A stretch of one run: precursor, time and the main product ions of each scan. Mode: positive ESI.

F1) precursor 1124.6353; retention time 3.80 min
342.1832 91
344.1841 101
454.2305 41
455.2668 119
456.2713 34
472.2419 107
472.2937 39
486.2726 30
555.3365 37
583.3248 400
584.3274 129
585.3280 40
653.4039 91
654.4043 35
682.3948 51
781.4619 494
782.4635 229
783.4658 68
827.4294 61
829.4479 33
926.4985 999
927.5023 500
928.5029 158
1124.6356 828

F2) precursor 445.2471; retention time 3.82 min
70.0723 240
72.0865 99
110.0761 52
120.0846 62
127.0907 136
129.1055 32
136.0805 999
137.0829 79
155.0870 344
183.1539 57
217.1374 367
218.1411 54
229.1581 536
230.1573 59
235.1463 282
236.1487 35
245.1314 354
246.1334 82
252.1349 55
254.1535 71
261.1266 43
263.1430 71
264.1466 34
270.1539 36
286.1797 199
302.1535 39
360.1972 49
383.2289 248
384.2327 42
399.2057 127
400.2108 33

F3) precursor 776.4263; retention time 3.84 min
70.0716 53
169.1372 51
181.1017 48
197.1328 64
215.1425 62
227.1043 46
229.1620 50
230.1173 273
242.1547 51
245.1170 999
246.1215 130
296.1998 124
298.1795 55
314.1427 53
331.1638 227
342.1831 89
355.1633 84
356.1537 50
395.2657 84
397.2474 76
427.2703 79
455.2666 146
456.2682 44
464.2207 93
464.7140 80
472.2953 59
486.2731 52
496.3130 61
555.3346 51
583.3251 354
584.3309 155
626.3599 72
707.4094 135
725.4216 141
726.4196 55
727.4342 49

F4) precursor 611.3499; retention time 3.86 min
70.0717 139
86.1022 138
101.0753 46
110.0768 42
116.0766 46
120.0861 107
148.0629 48
169.1378 175
181.1005 37
195.1184 68
197.1320 202
201.1285 75
209.0954 52
212.1058 46
217.1369 71
227.1040 55
245.1164 999
246.1211 139
295.1935 60
296.1989 314
297.2018 49
314.1913 53
342.1829 175
344.1901 37
355.1686 54
356.1501 55
395.2676 117
396.2746 64
427.2718 89
455.2675 169
456.2727 49
472.2907 55
492.3240 84
555.3279 50
583.3238 245
584.3260 67

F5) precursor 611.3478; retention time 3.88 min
70.0714 154
86.1024 89
101.0770 95
116.0776 72
120.0858 149
129.1081 52
136.0809 78
148.0662 87
159.0987 65
169.1385 172
171.1544 83
183.1551 87
195.1144 98
197.1330 336
201.1249 63
209.0935 54
229.1588 136
230.1151 54
245.1165 999
246.1221 80
296.1963 215
314.1904 57
342.1841 172
343.1826 58
355.1641 94
393.2510 88
395.2643 87
396.2730 73
427.2759 73
455.2676 246
472.2974 64
492.3110 62
493.3194 76
555.3273 58
583.3267 186
584.3223 80

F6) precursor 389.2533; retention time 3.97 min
70.0717 42
84.0858 42
130.0692 39
132.0869 79
184.0797 100
188.1479 116
229.1015 87
245.1664 44
387.2343 158
389.2532 999

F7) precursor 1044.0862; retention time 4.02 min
148.0640 36
228.1370 33
245.1167 999
246.1195 134
314.1934 32
342.1806 68
355.1631 83
356.1486 36
373.1729 92
427.2759 51
455.2647 139
472.2928 45
537.3064 34
583.3241 342
584.3290 121
638.3479 42
682.3969 36
827.4314 340
828.4365 147
829.4374 66
865.4804 69
926.5051 38
1032.6023 95
1033.6151 37

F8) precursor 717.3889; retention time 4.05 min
70.0731 108
169.1389 323
197.1314 96
213.0914 67
229.1551 86
244.1328 78
245.1166 999
246.1195 134
268.2069 65
292.1357 61
296.1986 85
310.1422 329
311.1479 77
342.1850 174
343.1948 61
355.1626 73
381.2136 369
382.2163 83
383.2270 56
395.2719 58
409.2115 781
410.2138 142
427.2744 134
455.2710 161
472.2956 111
480.2874 118
481.2910 63
486.2710 89
508.2792 510
509.2872 112
555.3443 97
556.3344 66
583.3243 590
584.3220 161
607.3436 168
682.4015 97

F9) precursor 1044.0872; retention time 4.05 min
148.0659 45
245.1167 999
246.1209 168
342.1845 72
343.1877 30
355.1662 83
356.1489 30
373.1727 50
409.2462 30
427.2678 32
455.2655 114
472.2894 55
486.2593 38
555.3232 30
583.3249 295
584.3224 88
638.3528 65
827.4315 369
828.4326 157
829.4376 56
865.4761 67
926.4960 31
927.4985 39
1032.6086 73
1033.6151 49

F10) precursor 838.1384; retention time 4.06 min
70.0712 53
84.0493 63
169.1367 65
197.1366 105
226.1228 160
229.1585 60
245.1181 999
246.1191 165
296.1939 93
326.2118 97
340.1664 184
342.1827 122
344.1841 53
373.1781 62
453.2511 151
454.2536 69
455.2663 138
472.2873 63
523.2634 67
537.3033 67
555.3422 53
583.3258 370
584.3276 128
594.3573 56
620.3494 66
635.3434 60
636.3471 77
638.3466 114
653.3687 161
654.3697 75
827.4385 125
828.4282 83
834.4568 60

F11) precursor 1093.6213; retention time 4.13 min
199.1110 86
227.1077 150
229.1198 79
247.1335 43
308.2003 71
326.1735 30
342.1788 48
344.1842 999
345.1879 136
454.2366 70
455.2705 81
456.2683 40
472.2479 71
537.3017 55
554.3328 36
555.3363 37
583.3234 258
584.3259 102
638.3611 68
865.4753 61
866.4769 40
926.4949 311
927.5055 180
928.5053 73
933.5387 30
933.5735 39
1025.5731 32
1032.6144 57
1033.6101 43

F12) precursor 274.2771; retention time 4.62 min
88.0830 103
102.0974 38
106.0906 69
172.9620 34
230.2474 35
256.2664 146
257.2719 57
274.2776 999

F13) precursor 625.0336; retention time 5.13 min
477.9907 38
540.0065 103
558.0169 35
622.0294 999
623.0325 179

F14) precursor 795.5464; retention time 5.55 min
795.5460 999

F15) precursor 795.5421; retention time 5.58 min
242.2851 12
795.5443 999

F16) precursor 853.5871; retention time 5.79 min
853.5863 999

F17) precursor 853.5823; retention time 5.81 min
853.4004 33
853.4886 35
853.5875 999

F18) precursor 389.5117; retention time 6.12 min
167.0592 156
207.0373 135
223.0680 464
224.0705 84
225.0465 999
226.0449 208
227.0439 106
281.0569 107
283.0345 66
284.0330 33
285.0164 49
299.0243 36
299.0636 455
300.0665 80
301.0615 59

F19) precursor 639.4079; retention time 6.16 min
639.3292 53
639.4110 999

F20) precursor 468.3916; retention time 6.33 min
85.0726 39
89.0651 78
102.0962 97
133.0916 142
177.1155 47
283.1761 75
311.2982 492
312.3002 51
328.3241 188
368.3549 999
369.3590 224
412.3791 51

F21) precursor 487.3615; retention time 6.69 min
485.1134 136
487.3638 999

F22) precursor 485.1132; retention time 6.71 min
89.0659 315
485.1170 999

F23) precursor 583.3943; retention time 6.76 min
117.0997 33
123.1199 36
368.3554 104
369.3556 65
558.0167 90
583.3957 999

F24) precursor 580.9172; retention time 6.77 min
175.1360 226
311.2982 267
368.3588 999
369.3585 245

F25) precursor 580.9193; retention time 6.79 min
102.0949 181
123.1237 176
175.1380 128
311.2980 255
368.3562 999
369.3582 184

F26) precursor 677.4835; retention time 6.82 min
677.4824 999

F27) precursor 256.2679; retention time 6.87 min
88.0821 152
102.0957 86
115.9681 66
133.9769 47
256.2671 999

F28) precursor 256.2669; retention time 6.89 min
88.0818 111
102.0966 72
115.9692 40
116.1131 32
130.1283 28
158.1610 32
256.2672 999

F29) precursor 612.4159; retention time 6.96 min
117.0939 26
389.2576 27
612.4167 999

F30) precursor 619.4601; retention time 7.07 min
289.9447 59
290.9293 32
291.9432 37
331.9572 83
333.9512 42
351.9631 70
353.9571 43
393.9730 223
395.9678 32
413.9772 121
415.9728 130
455.9893 176
457.9851 44
475.9958 206
477.9903 353
478.9874 32
494.0047 31
540.0074 999
541.0117 80
558.0181 347
559.0210 40

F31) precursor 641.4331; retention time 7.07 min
117.0971 56
233.1811 26
641.4376 999

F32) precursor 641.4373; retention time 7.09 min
81.0392 14
117.0975 27
118.1018 14
175.1365 17
641.4364 999

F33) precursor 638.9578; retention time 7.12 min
117.0961 999
175.1383 595
233.1820 401
283.2646 294
313.2009 387
371.2395 356
389.2510 315

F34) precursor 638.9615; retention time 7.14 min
117.0957 999
157.1098 306
175.1391 439

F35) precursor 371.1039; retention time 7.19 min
73.0537 273
91.0629 109
149.0501 88
167.0599 145
169.0391 59
225.0488 39
265.0200 35
267.0022 280
268.0017 60
268.9812 211
269.9836 41
281.0541 143
282.0590 50
283.0308 126
285.0131 999
286.0128 190
287.0094 155
299.0634 398
300.0661 109
301.0620 80
303.0240 93
304.0266 39
355.0728 110
356.0726 44
368.4272 82
369.2996 31
369.4317 37

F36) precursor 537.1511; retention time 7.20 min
73.0531 67
91.0627 50
149.0513 53
167.0605 63
207.0368 48
223.0676 660
224.0684 145
225.0478 367
226.0513 46
227.0419 48
267.0019 167
268.0026 52
268.9962 41
281.0544 109
281.2979 72
282.0565 37
282.2818 269
283.2873 68
285.0125 627
286.0147 160
287.0110 109
297.0874 56
299.0648 585
299.3089 131
300.0652 130
301.0585 119
303.0222 64
339.0399 39
355.0720 999
356.0733 350
357.0690 214
359.0266 72
371.1046 179
372.1062 73
373.0811 69
374.0862 37

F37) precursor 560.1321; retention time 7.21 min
225.0464 67
225.0701 139
226.0644 83
227.0456 88
285.0127 80
286.0131 68
287.0123 108
301.0642 117
356.0744 102
357.0750 162
358.0742 159
359.0708 170
374.1042 93
560.1340 999

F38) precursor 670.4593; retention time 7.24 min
115.0812 16
117.0956 33
175.1362 26
389.2567 22
667.4634 51
667.7937 28
670.4589 999

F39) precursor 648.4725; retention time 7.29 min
87.0517 34
99.0873 38
115.0804 24
117.0954 154
147.1205 73
157.1267 21
175.1378 148
176.1396 27
189.1682 28
233.1780 58
291.1165 66
347.1811 236
348.1851 64
385.2368 29
403.2397 40
404.2459 22
441.2952 341
442.2964 84
443.3000 25
479.2729 43
591.3912 38
648.4644 999

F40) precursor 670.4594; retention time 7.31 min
99.0858 13
115.0810 16
117.0971 36
175.1341 20
233.1819 15
447.2935 21
622.0325 26
667.4429 20
667.7684 20
670.4575 999

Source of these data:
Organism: Staphylococcus aureus
Acquired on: maXis
Preparation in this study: Untargeted reversed-phase C18 HRLC-MS/MS on a maXis instrument.
Method: RP-C18 untargeted HRLC-MS/MS, maXis
Medium: CA-MHB
Data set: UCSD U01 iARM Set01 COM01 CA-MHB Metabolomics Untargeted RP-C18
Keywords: UCSD U01
Accession: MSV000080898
